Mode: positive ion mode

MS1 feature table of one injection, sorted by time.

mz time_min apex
141.963 9.88 4.7e1
130.013 9.88 2.6e1
115.971 9.88 2.2e1
111.987 9.88 2.0e1
154.992 9.88 1.6e1
100.015 9.88 1.0e1
337.259 9.88 7.1e0
130.970 9.89 3.9e1
171.991 9.89 1.2e1
100.516 9.89 2.6e1
141.005 9.89 9.4e0
111.525 9.90 2.3e1
147.974 9.90 7.1e0
102.019 9.93 1.5e1
156.999 9.93 7.1e0
142.984 9.93 6.7e0
101.075 9.94 6.6e0
126.963 9.94 6.1e0
143.964 9.95 1.6e1
112.520 9.95 1.0e1
236.936 9.95 7.8e0
241.876 9.96 1.7e1
112.516 9.97 9.8e0
156.961 9.97 9.1e0
158.008 10.00 2.8e1
115.970 10.00 1.9e1
130.017 10.00 1.5e1
113.016 10.00 8.1e0
130.011 10.00 2.0e1
184.988 10.00 1.6e1
116.979 10.00 6.1e0
100.011 10.02 6.1e0
144.989 10.02 5.9e0
112.526 10.04 1.3e1
141.964 10.05 3.9e1
415.196 10.05 3.0e1
446.235 10.05 2.5e1
163.991 10.05 7.1e0
102.020 10.05 1.3e1
259.891 10.05 6.1e0
461.229 10.06 1.1e1
186.957 10.07 3.9e1
111.986 10.07 1.5e1
156.970 10.09 1.3e1
130.015 10.10 1.6e1
100.513 10.14 3.0e1
112.962 10.14 9.1e0
143.968 10.15 1.6e1
102.025 10.15 1.5e1
142.963 10.16 6.1e0
258.882 10.17 8.1e0
113.018 10.18 1.4e1
128.954 10.20 3.4e1
115.968 10.20 2.3e1
100.022 10.20 8.6e0
114.973 10.20 8.1e0
169.977 10.22 1.3e1
186.957 10.23 3.5e1
117.938 10.23 6.1e0
112.957 10.24 1.0e1
143.966 10.25 1.8e1
360.290 10.25 1.8e1
112.518 10.25 9.1e0
360.300 10.26 2.2e1
112.523 10.26 1.3e1
186.953 10.27 3.4e1
101.078 10.27 8.1e0
141.966 10.27 4.3e1
128.958 10.27 3.1e1
153.983 10.27 7.7e0
262.218 10.28 8.1e0
335.242 10.29 3.3e1
515.281 10.29 1.7e1
705.281 10.29 1.4e1
145.954 10.29 1.4e1
497.275 10.30 5.9e1
366.126 10.30 3.2e1
229.136 10.30 1.1e1
497.284 10.31 5.8e1
366.138 10.31 2.7e1
102.018 10.31 1.4e1
369.125 10.31 9.1e0
701.284 10.32 3.2e1
261.217 10.32 2.8e1
733.233 10.32 1.2e1
355.257 10.32 1.2e1
678.322 10.32 1.1e1
705.797 10.32 6.1e0
346.279 10.33 1.2e1
158.002 10.33 3.3e1
367.630 10.34 2.5e1
390.291 10.34 5.5e0
115.971 10.35 2.1e1
111.989 10.35 1.5e1
165.989 10.35 6.9e0
158.008 10.37 3.1e1
141.961 10.38 3.7e1
182.975 10.38 1.9e1
100.018 10.38 1.0e1
404.317 10.38 1.0e1
